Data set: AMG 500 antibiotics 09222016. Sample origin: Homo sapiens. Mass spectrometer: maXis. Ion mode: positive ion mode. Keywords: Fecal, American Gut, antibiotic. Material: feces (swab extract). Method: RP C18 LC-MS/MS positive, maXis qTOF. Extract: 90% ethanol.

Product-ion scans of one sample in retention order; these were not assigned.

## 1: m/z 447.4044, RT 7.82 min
89.0588 / 1000; 311.2942 / 777; 195.1229 / 485; 133.0849 / 468; 85.1000 / 193; 312.2982 / 189; 151.0958 / 125; 447.4032 / 107; 177.1089 / 97; 107.0689 / 95; 113.1332 / 71; 313.3002 / 68; 99.1158 / 44; 196.1260 / 43; 97.1003 / 42; 155.1774 / 36; 87.0429 / 34; 83.0835 / 32; 95.0850 / 31; 152.1004 / 31; 169.1983 / 31; 183.2067 / 31; 134.0901 / 28; 445.3590 / 25; 109.1000 / 24; 227.1990 / 20; 255.2261 / 18; 141.1624 / 18; 254.2943 / 18; 142.1659 / 17; 311.2039 / 16; 79.0557 / 14; 341.3394 / 14; 385.3689 / 14; 445.2430 / 14; 108.0643 / 14

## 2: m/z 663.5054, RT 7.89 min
199.1694 / 1000; 227.2009 / 1000; 255.2321 / 626; 171.1378 / 606; 228.2042 / 144; 200.1727 / 123; 256.2358 / 105; 172.1409 / 64; 95.0851 / 13; 85.1006 / 13; 660.4745 / 12; 229.2053 / 11

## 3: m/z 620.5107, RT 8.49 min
227.2010 / 1000; 228.2041 / 146; 620.5119 / 62; 255.2323 / 57; 199.1685 / 53; 425.2879 / 12; 229.2051 / 11; 256.2360 / 10

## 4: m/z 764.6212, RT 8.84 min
227.2006 / 1000; 255.2316 / 975; 764.6250 / 878; 311.2940 / 397; 171.1375 / 380; 228.2038 / 164; 256.2343 / 140; 199.1695 / 123; 283.2626 / 118; 312.2974 / 78; 284.2676 / 33; 172.1415 / 32; 257.2366 / 20; 299.2585 / 17; 117.0904 / 15; 200.1737 / 15; 271.2251 / 12; 95.0847 / 12; 313.2997 / 11

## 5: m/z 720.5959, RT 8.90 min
227.2003 / 1000; 255.2315 / 999; 720.5980 / 836; 171.1377 / 329; 311.2933 / 314; 256.2346 / 162; 228.2039 / 149; 199.1688 / 101; 283.2628 / 95; 312.2995 / 54; 172.1417 / 35; 284.2674 / 17; 257.2375 / 14; 95.0834 / 14; 229.2066 / 13; 200.1701 / 13; 117.0930 / 11

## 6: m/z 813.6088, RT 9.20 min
813.6085 / 1000; 311.2939 / 39; 535.2693 / 32; 255.2329 / 31; 227.2019 / 20; 256.2354 / 19; 283.2650 / 17; 536.2734 / 16; 447.2174 / 16; 810.6675 / 12; 585.3973 / 12; 809.6605 / 12; 228.2057 / 10; 534.2765 / 9; 461.2331 / 7; 433.2065 / 6; 811.6637 / 6; 419.2222 / 5

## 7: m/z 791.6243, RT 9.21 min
255.2317 / 1000; 227.2006 / 951; 283.2634 / 911; 256.2347 / 168; 284.2662 / 137; 228.2037 / 137; 285.2725 / 18; 271.2293 / 13; 257.2382 / 13; 791.6311 / 12; 109.1007 / 10

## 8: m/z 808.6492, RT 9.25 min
283.2625 / 1000; 227.1999 / 995; 808.6502 / 814; 255.2309 / 430; 284.2659 / 147; 199.1685 / 133; 228.2039 / 129; 311.2941 / 106; 256.2341 / 81; 312.2973 / 36; 285.2690 / 22; 613.4247 / 17; 200.1727 / 17; 557.3608 / 14; 229.2068 / 14; 81.0681 / 13; 257.2407 / 11

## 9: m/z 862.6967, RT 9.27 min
858.6335 / 1000; 862.6979 / 775; 859.6351 / 510; 227.1998 / 460; 309.2785 / 425; 860.6406 / 133; 310.2829 / 87; 311.2984 / 77; 860.7452 / 73; 228.2043 / 69; 115.1103 / 32; 231.1949 / 28; 89.0603 / 24; 117.0920 / 24; 214.1523 / 23; 243.1699 / 21; 255.2319 / 20; 81.0295 / 19; 185.1341 / 19; 121.0996 / 19; 173.1516 / 19; 289.2442 / 16; 233.1779 / 15; 229.2073 / 14; 601.3972 / 14; 133.0850 / 12; 335.2957 / 11; 602.4086 / 11; 325.2742 / 10; 113.0660 / 10

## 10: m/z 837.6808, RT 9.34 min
837.6810 / 1000; 311.2945 / 33; 227.2016 / 29; 312.2992 / 20; 309.2768 / 19; 834.6671 / 18; 835.6689 / 10; 283.2617 / 8; 228.2048 / 8; 553.4097 / 6

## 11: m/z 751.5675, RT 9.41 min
751.5659 / 1000; 748.6233 / 46; 227.2020 / 34; 749.6292 / 29; 283.2629 / 27; 228.2040 / 15; 284.2669 / 9; 749.5256 / 9; 255.2358 / 8; 469.3140 / 8; 551.3906 / 7; 229.2001 / 6; 747.6099 / 5

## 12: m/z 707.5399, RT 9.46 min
707.5418 / 1000; 704.6022 / 140; 705.6055 / 82; 283.2605 / 50; 227.2008 / 38; 255.2330 / 24; 425.2820 / 10; 703.5112 / 10; 703.5887 / 9; 704.5003 / 9; 705.4544 / 8; 284.2702 / 7; 117.0902 / 6; 199.1678 / 6

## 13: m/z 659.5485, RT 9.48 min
227.2004 / 1000; 283.2649 / 765; 255.2306 / 264; 199.1666 / 203; 228.2039 / 160; 256.2353 / 101; 657.3661 / 101; 311.2943 / 92; 362.3801 / 71; 657.4434 / 71; 257.2285 / 69; 312.2977 / 66; 283.2198 / 59; 657.5187 / 59; 353.3214 / 56; 639.6286 / 56; 81.0697 / 50; 402.3086 / 50; 354.3732 / 48; 284.2814 / 45; 258.2388 / 42; 201.9957 / 38; 434.2190 / 38; 617.5171 / 38; 308.2996 / 36; 381.3350 / 36; 380.3211 / 32; 285.2783 / 30; 573.4669 / 27; 173.1292 / 26; 255.7585 / 26; 374.3380 / 26

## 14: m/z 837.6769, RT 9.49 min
837.6769 / 1000; 311.2950 / 55; 835.6049 / 21; 586.4058 / 19; 229.2011 / 16; 253.2100 / 16; 255.2280 / 16; 312.3142 / 15; 97.1030 / 15; 501.3139 / 14; 312.2995 / 14; 309.2744 / 14; 283.2634 / 13; 429.2638 / 13; 228.2059 / 13; 116.0769 / 12; 553.3999 / 12; 387.3555 / 11; 559.4455 / 11; 538.2709 / 11; 239.2363 / 10; 256.2345 / 10; 413.3732 / 10; 596.5856 / 10; 835.0527 / 10; 835.5305 / 10; 215.1236 / 10; 657.4597 / 10; 269.2321 / 9; 562.3898 / 9; 817.6309 / 8; 558.3506 / 8; 630.3889 / 8

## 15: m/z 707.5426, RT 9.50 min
707.5399 / 1000; 705.6104 / 82; 283.2580 / 64; 227.1958 / 59; 704.5115 / 55; 228.2082 / 49; 704.6004 / 42; 452.4653 / 37; 165.0896 / 36; 284.2616 / 31; 199.1643 / 30; 309.2759 / 30; 137.0951 / 30; 253.2141 / 29; 703.4908 / 28; 234.2628 / 25; 311.2956 / 25; 149.1316 / 20; 472.3802 / 20; 160.0875 / 19; 342.7763 / 19; 705.0591 / 18; 270.1336 / 17; 342.3127 / 17; 184.0775 / 16; 231.1370 / 16; 312.2834 / 15; 256.2343 / 15; 262.2473 / 14; 317.3048 / 14; 549.8822 / 14; 244.1662 / 13; 642.4523 / 12; 285.2664 / 12; 697.1931 / 12; 591.4805 / 11

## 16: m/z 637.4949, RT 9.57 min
637.5012 / 1000; 227.2039 / 144; 311.2906 / 89; 309.2648 / 65; 305.3139 / 47; 121.0609 / 40; 353.3413 / 38; 268.2959 / 33; 402.4027 / 30; 634.4905 / 30; 95.0816 / 27; 418.3598 / 27; 633.4513 / 27; 457.4717 / 25; 334.2774 / 23; 398.3629 / 23; 399.3412 / 22; 440.4056 / 19; 604.5933 / 19; 618.6085 / 19; 634.4605 / 18; 95.1290 / 11

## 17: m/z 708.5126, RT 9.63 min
663.4557 / 1000; 495.2652 / 615; 664.4540 / 354; 439.2013 / 269; 496.2682 / 229; 383.1406 / 134; 327.0805 / 126; 551.3221 / 91; 440.2096 / 89; 552.3453 / 85; 251.0406 / 79; 608.3904 / 67; 497.2756 / 56; 607.3906 / 50; 664.7253 / 44; 663.3989 / 43; 384.1596 / 39; 665.4495 / 37; 367.1309 / 31; 437.4048 / 30; 326.2830 / 29; 132.0927 / 27; 494.3440 / 27; 133.0828 / 25; 655.8557 / 24; 705.6693 / 24; 705.5968 / 23; 667.8984 / 22; 668.0480 / 22; 269.0518 / 21; 99.0433 / 21; 669.4358 / 21; 663.9113 / 20; 465.9482 / 19; 328.0768 / 17; 704.4730 / 17

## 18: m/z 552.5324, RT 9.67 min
264.2678 / 1000; 534.5168 / 397; 265.2743 / 209; 250.2530 / 146; 550.6345 / 130; 278.2803 / 123; 516.5159 / 113; 535.5255 / 109; 266.2824 / 88; 227.2069 / 87; 279.2851 / 81; 251.2534 / 77; 252.2702 / 66; 429.8668 / 62; 504.4998 / 60; 129.0701 / 59; 79.0486 / 55; 518.4984 / 47; 290.2693 / 41; 172.0956 / 40; 311.2848 / 40; 264.2078 / 39; 506.5288 / 39; 146.1055 / 38; 160.0667 / 38; 283.2704 / 38; 289.2683 / 38; 155.0930 / 36; 552.5261 / 35; 135.1122 / 33; 282.2862 / 33; 215.1817 / 32; 93.0680 / 28; 94.0720 / 25; 550.5154 / 22; 267.1585 / 20

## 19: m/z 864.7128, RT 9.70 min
864.7129 / 1000; 533.2546 / 190; 255.2325 / 171; 311.2950 / 147; 593.2742 / 128; 283.2643 / 125; 460.2228 / 113; 309.2793 / 78; 862.7043 / 78; 505.2238 / 77; 227.2014 / 72; 445.2010 / 67; 592.2678 / 67; 459.2187 / 53; 431.1836 / 47; 461.2410 / 36; 256.2381 / 34; 417.1658 / 27; 446.2144 / 27; 389.1700 / 26; 519.2422 / 26; 299.2604 / 24; 197.0826 / 24; 433.2354 / 24; 477.2269 / 23; 448.2226 / 21; 257.2385 / 20; 488.2618 / 20; 312.2943 / 19; 284.2717 / 19; 403.1869 / 19; 443.1913 / 18; 476.2554 / 18; 274.1805 / 17; 429.1683 / 17; 310.2816 / 16

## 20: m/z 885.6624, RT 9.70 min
885.6607 / 1000; 882.7108 / 43; 227.2008 / 24; 883.6210 / 20; 312.2991 / 20; 228.2029 / 19; 82.0411 / 19; 284.2640 / 15; 881.6257 / 14; 881.6968 / 13; 283.2661 / 13; 124.0863 / 12; 284.3130 / 12; 256.2305 / 11; 585.4083 / 11; 884.0952 / 11; 558.3286 / 11; 881.3652 / 10; 438.2288 / 10; 85.0981 / 10; 309.2679 / 10; 121.0943 / 9; 311.3049 / 9; 870.4459 / 9; 881.7469 / 9; 221.1521 / 8; 519.2039 / 8; 415.1306 / 8; 685.4780 / 8; 883.5090 / 8; 882.9074 / 7; 284.9026 / 6; 177.1115 / 6; 183.1622 / 6; 881.3187 / 6

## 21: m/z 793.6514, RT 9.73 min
793.6530 / 1000; 283.2635 / 135; 255.2308 / 52; 311.2935 / 47; 227.1947 / 37; 256.2409 / 18; 284.2588 / 16; 791.5526 / 13; 600.9340 / 12; 178.1138 / 11; 789.3876 / 11; 689.4502 / 9; 343.2065 / 8; 388.3242 / 8; 675.0549 / 8; 285.2608 / 8; 509.3791 / 8; 83.0823 / 8; 149.1291 / 8; 201.1587 / 8; 792.0275 / 8; 318.2390 / 7; 403.3804 / 7

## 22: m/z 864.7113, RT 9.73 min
864.7090 / 1000; 593.2700 / 820; 255.2330 / 764; 309.2784 / 705; 460.2224 / 502; 461.2347 / 452; 533.2571 / 411; 459.2170 / 407; 445.1975 / 390; 432.1902 / 340; 446.2045 / 334; 431.1909 / 325; 311.2920 / 309; 310.2784 / 234; 592.2681 / 208; 447.2198 / 206; 862.6835 / 193; 419.2204 / 186; 227.2017 / 182; 862.7118 / 169; 403.1923 / 167; 445.2610 / 132; 505.2274 / 128; 404.2103 / 121; 492.2505 / 121; 389.1683 / 112; 433.2330 / 112; 283.2643 / 104; 429.1724 / 104; 517.2199 / 102; 448.2152 / 95; 123.1190 / 89; 417.1948 / 82; 473.2266 / 82; 489.2240 / 82; 413.1520 / 78

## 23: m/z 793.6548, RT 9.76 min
793.6520 / 1000; 311.2950 / 410; 283.2618 / 349; 255.2311 / 327; 227.2007 / 283; 284.2638 / 104; 312.2976 / 95; 256.2363 / 58; 257.2371 / 27; 229.2106 / 22; 228.1976 / 19; 754.8873 / 18; 597.4314 / 17; 191.1717 / 14; 285.2727 / 14; 569.3993 / 13; 513.3605 / 13; 541.3739 / 13; 283.2052 / 13; 783.8339 / 13; 444.3781 / 12; 471.3358 / 12; 789.4465 / 12; 95.0838 / 12; 513.3294 / 11; 569.4251 / 11

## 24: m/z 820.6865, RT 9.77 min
820.6848 / 1000; 255.2289 / 155; 311.2997 / 133; 227.2020 / 104; 283.2620 / 90; 256.2346 / 83; 818.6727 / 54; 309.2778 / 50; 312.2886 / 43; 816.7405 / 30; 97.0970 / 25; 817.7280 / 24; 355.3177 / 19; 818.0271 / 19; 310.2806 / 19; 329.1929 / 19; 818.3055 / 19; 405.4306 / 17; 752.5167 / 17; 727.2522 / 16; 775.5961 / 16; 83.0852 / 16; 810.9980 / 16; 307.3773 / 15; 818.6130 / 15; 695.2164 / 15; 183.1715 / 14; 444.3707 / 13; 571.4055 / 13; 284.2918 / 13; 425.9631 / 13; 813.6146 / 13

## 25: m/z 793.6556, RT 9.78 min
793.6485 / 1000; 227.2001 / 497; 311.2936 / 330; 255.2311 / 237; 283.2640 / 212; 312.2979 / 161; 228.2013 / 111; 256.2346 / 63; 791.5829 / 47; 541.3759 / 40; 513.3458 / 36; 775.6495 / 33; 250.2569 / 31; 670.6478 / 25; 747.4839 / 24; 784.9381 / 24; 652.0073 / 23; 153.0696 / 21; 223.8143 / 21; 449.4372 / 21; 698.3038 / 21; 738.0488 / 21; 787.3000 / 20; 284.2631 / 19

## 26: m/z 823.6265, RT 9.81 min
823.6282 / 1000; 820.6934 / 150; 821.6825 / 72; 283.2682 / 36; 553.0820 / 22; 641.4716 / 22; 311.2971 / 21; 819.9093 / 21; 117.0893 / 20; 758.3768 / 20; 815.0984 / 20; 310.2884 / 17; 541.3623 / 17; 515.9449 / 16; 821.1699 / 16; 309.2747 / 13; 811.3362 / 13; 355.0795 / 12; 817.9888 / 12; 819.4241 / 9

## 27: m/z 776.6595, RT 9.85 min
776.6581 / 1000; 255.2305 / 165; 311.3005 / 152; 312.2950 / 111; 283.2693 / 107; 774.6221 / 76; 309.2818 / 65; 258.1815 / 63; 227.1901 / 61; 774.1087 / 60; 310.2844 / 50; 184.0548 / 44; 256.2441 / 41; 747.6728 / 39; 81.0697 / 38; 133.0774 / 36; 228.1949 / 35; 358.2444 / 32; 284.2643 / 29; 553.3053 / 29; 608.9658 / 28; 757.6168 / 27; 401.7059 / 25; 563.3806 / 25; 652.5987 / 24; 774.5461 / 21; 594.5830 / 19; 739.5812 / 17; 770.3468 / 17; 770.7916 / 15

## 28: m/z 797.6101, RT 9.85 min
797.6135 / 1000; 793.6552 / 204; 794.6581 / 135; 795.5771 / 41; 795.6501 / 37; 795.5322 / 34; 561.5781 / 20; 331.1625 / 19; 689.4461 / 18; 793.5401 / 17; 227.1994 / 16; 313.3060 / 16; 513.3337 / 13; 618.1025 / 13; 794.4910 / 13; 87.0042 / 12; 245.2266 / 12; 311.3052 / 12; 679.4944 / 11; 793.4642 / 11; 371.2434 / 10; 640.5054 / 9; 785.1066 / 9; 777.6526 / 8; 645.4082 / 6; 796.0581 / 5

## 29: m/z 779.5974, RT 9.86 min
779.6010 / 1000; 776.6572 / 323; 777.6605 / 176; 311.2953 / 63; 227.2031 / 49; 283.2651 / 36; 255.2266 / 27; 339.3081 / 15; 309.2740 / 15; 309.2914 / 15; 186.1297 / 14; 515.3898 / 13; 615.6940 / 13; 277.2802 / 12; 313.3058 / 11; 619.4021 / 10; 284.2802 / 10; 415.2039 / 10; 111.1157 / 10; 499.3633 / 9; 777.5064 / 9; 284.2545 / 8; 777.8704 / 8; 279.2267 / 8; 549.1952 / 8; 737.7662 / 7; 256.2353 / 7; 777.9197 / 6; 497.3167 / 6

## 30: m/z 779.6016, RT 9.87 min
779.6010 / 1000; 776.6610 / 298; 777.6621 / 123; 283.2677 / 43; 255.2334 / 37; 227.2024 / 35; 311.2944 / 25; 312.2991 / 20; 777.5743 / 16; 310.2764 / 13; 256.2320 / 12; 228.2015 / 11; 81.0314 / 10; 339.2763 / 9; 119.0869 / 9; 183.1736 / 9; 778.0382 / 9; 447.2898 / 8; 479.1689 / 8; 659.3101 / 8; 777.0607 / 8; 707.9626 / 8; 777.1411 / 8; 661.4722 / 8; 776.5204 / 8; 115.0744 / 7; 170.1145 / 7; 507.2870 / 7; 646.7100 / 7; 497.3365 / 7; 764.8781 / 7; 723.2051 / 6; 694.0060 / 6; 284.2621 / 6; 309.2695 / 6

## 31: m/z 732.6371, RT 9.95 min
732.6364 / 1000; 255.2322 / 250; 227.2013 / 213; 311.2923 / 157; 309.2793 / 139; 283.2641 / 86; 312.2995 / 55; 730.6204 / 49; 310.2826 / 43; 200.8477 / 30; 729.6953 / 29; 97.0983 / 26; 495.3249 / 26; 525.2881 / 26; 730.6721 / 25; 95.0833 / 24; 131.1047 / 24; 730.5323 / 24; 88.0462 / 23; 630.6078 / 23; 175.1375 / 22; 507.3774 / 22; 425.3022 / 21; 116.0803 / 20; 228.1996 / 20; 505.3744 / 20; 183.0891 / 19; 708.0764 / 19; 291.2121 / 19; 656.3692 / 19; 662.8711 / 19; 306.3038 / 18; 729.2437 / 18; 730.7206 / 18

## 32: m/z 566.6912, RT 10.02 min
264.3337 / 1000; 548.6771 / 346; 282.3466 / 167; 549.6811 / 96; 530.6652 / 86; 518.6579 / 44; 236.2955 / 44; 283.3535 / 39; 311.3752 / 38; 550.6813 / 32; 531.6666 / 30; 149.1682 / 20; 310.3856 / 18; 135.1507 / 16; 247.3016 / 14; 85.1211 / 14; 121.1295 / 13; 566.6965 / 12; 263.3308 / 12; 81.0906 / 11; 564.6603 / 11; 284.3558 / 11; 95.1076 / 11; 190.2349 / 10

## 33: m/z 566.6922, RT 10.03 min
548.6775 / 1000; 282.3460 / 310; 549.6818 / 220; 530.6583 / 142; 311.3695 / 98; 236.2969 / 94; 95.1081 / 66; 531.6581 / 65; 82.0838 / 62; 135.1510 / 60; 96.1050 / 54; 518.6573 / 47; 81.0884 / 43; 227.2543 / 40; 550.6954 / 38; 262.3236 / 30; 121.1304 / 29; 139.1467 / 28; 549.5825 / 27; 268.3323 / 26; 97.0853 / 25; 563.5164 / 25; 111.1469 / 24; 163.1837 / 24; 171.1753 / 24; 301.3600 / 23; 93.0929 / 22; 123.1514 / 22; 444.4268 / 22; 564.4728 / 22; 519.7025 / 22; 237.2970 / 21; 98.1265 / 21; 550.6635 / 21; 84.1098 / 20; 347.3902 / 20

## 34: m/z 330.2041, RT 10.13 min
282.8853 / 1000; 226.8939 / 551; 207.1257 / 518; 165.1135 / 324; 124.0842 / 307; 148.0853 / 286; 308.9002 / 260; 284.8814 / 177; 166.1145 / 173; 190.8706 / 158; 208.8820 / 156; 218.9075 / 147; 219.8762 / 128; 228.9029 / 125; 284.6899 / 123; 286.8946 / 123; 246.8711 / 116; 180.8934 / 106; 266.8865 / 102; 204.8854 / 99; 125.0679 / 92; 185.1639 / 87; 196.8652 / 87; 230.1433 / 87; 187.0900 / 80; 208.1069 / 78; 310.0967 / 76; 168.8742 / 73; 208.1225 / 73; 268.2633 / 73; 83.0561 / 71; 172.1119 / 71; 216.8879 / 71; 255.2371 / 69; 131.0718 / 66; 172.8633 / 66

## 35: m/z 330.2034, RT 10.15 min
282.8839 / 1000; 226.8970 / 551; 207.1247 / 390; 165.1142 / 385; 284.8808 / 342; 197.8940 / 283; 283.8848 / 238; 124.0853 / 222; 184.8839 / 147; 241.0642 / 138; 286.8540 / 138; 202.8779 / 136; 198.9001 / 134; 166.0950 / 129; 214.8969 / 129; 218.8778 / 125; 225.8954 / 125; 264.8801 / 120; 149.0694 / 111; 228.8952 / 107; 316.8618 / 104; 172.8740 / 102; 242.9137 / 102; 285.8839 / 102; 290.8994 / 95; 180.8928 / 91; 236.8750 / 91; 308.8913 / 86; 232.8587 / 84; 266.8656 / 84; 159.0593 / 82; 208.8840 / 82; 215.8966 / 82; 196.8608 / 75; 218.9125 / 75; 246.8647 / 75

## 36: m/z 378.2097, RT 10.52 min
355.1930 / 1000; 356.1939 / 611; 335.1694 / 492; 353.1804 / 206; 337.1904 / 191; 354.1957 / 179; 336.1697 / 176; 205.0625 / 168; 227.1951 / 168; 334.1565 / 136; 134.9903 / 127; 165.0363 / 114; 195.0914 / 110; 179.0211 / 108; 346.3419 / 107; 236.0523 / 103; 375.2162 / 103; 314.8702 / 97; 332.8246 / 97; 350.1720 / 92; 333.1781 / 88; 253.8771 / 84; 314.1205 / 82; 331.2097 / 82; 183.0321 / 78; 188.9306 / 78; 253.0537 / 78; 283.9265 / 78; 151.9934 / 77; 243.8024 / 77; 264.0864 / 77; 273.8615 / 77; 290.3237 / 77; 351.1490 / 77; 116.9601 / 75; 173.9960 / 75

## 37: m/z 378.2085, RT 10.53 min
335.1648 / 1000; 336.1689 / 582; 355.1970 / 503; 353.1841 / 461; 227.2015 / 312; 337.1859 / 277; 270.8638 / 234; 354.1721 / 216; 284.1160 / 213; 236.0573 / 206; 283.0971 / 206; 289.8399 / 202; 295.1064 / 202; 142.9921 / 192; 332.8693 / 177; 240.8590 / 167; 253.0724 / 167; 337.1566 / 167; 268.8629 / 163; 217.8825 / 156; 183.9662 / 152; 198.8984 / 152; 329.1212 / 152; 351.1980 / 152; 134.9901 / 142; 215.0564 / 142; 311.9061 / 142; 315.8134 / 142; 151.0197 / 138; 183.0124 / 138; 199.0304 / 138; 297.7990 / 138; 327.8445 / 138; 356.1972 / 138; 293.9697 / 131; 355.8874 / 131

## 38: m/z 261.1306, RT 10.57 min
261.1299 / 1000; 226.8921 / 271; 248.9247 / 174; 171.9854 / 171; 225.8818 / 164; 155.8677 / 142; 210.8724 / 139; 214.9335 / 135; 100.1097 / 132; 175.0662 / 125; 132.9754 / 117; 186.9292 / 117; 208.8791 / 117; 219.8980 / 117; 238.8827 / 117; 249.9133 / 117; 200.9821 / 114; 255.9901 / 114; 159.9637 / 100; 111.8879 / 93; 201.0664 / 93; 238.9427 / 93; 111.8693 / 89; 200.8771 / 89; 237.9432 / 89; 254.8884 / 82; 194.9712 / 78; 254.8476 / 71; 152.0241 / 60; 206.9274 / 39

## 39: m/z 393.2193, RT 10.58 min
347.1888 / 1000; 365.2013 / 624; 309.1516 / 491; 348.1966 / 457; 329.1824 / 419; 149.0275 / 380; 364.8332 / 303; 210.9231 / 269; 349.1933 / 244; 327.1689 / 231; 360.3334 / 226; 196.9963 / 218; 303.1078 / 188; 359.2614 / 188; 203.8964 / 184; 253.0487 / 175; 255.0774 / 171; 360.0393 / 167; 366.2061 / 167; 353.1795 / 158; 83.0195 / 154; 119.0490 / 154; 148.9906 / 154; 278.2991 / 154; 355.8152 / 154; 152.9966 / 150; 178.9870 / 150; 303.7703 / 150; 307.8563 / 150; 353.3186 / 150; 365.3634 / 150; 151.9821 / 145; 227.0074 / 145; 286.3133 / 145; 307.1576 / 145; 369.1821 / 145

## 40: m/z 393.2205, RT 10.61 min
347.1885 / 1000; 329.1718 / 350; 348.1935 / 345; 142.0025 / 224; 263.0924 / 219; 354.8911 / 215; 365.2097 / 215; 371.1958 / 211; 202.9827 / 207; 351.8267 / 179; 134.9934 / 175; 365.1930 / 171; 300.8579 / 167; 292.8162 / 163; 326.1737 / 163; 226.0453 / 159; 338.7387 / 159; 383.8338 / 159; 109.0957 / 150; 331.1979 / 150; 345.1960 / 150; 252.0940 / 146; 150.9834 / 142; 155.0159 / 142; 209.0168 / 142; 153.0198 / 138; 198.0361 / 138; 214.0300 / 138; 360.7439 / 138; 209.0627 / 134; 309.1550 / 134; 337.8438 / 134; 249.1213 / 130; 196.9877 / 126; 242.0457 / 126; 320.9008 / 126
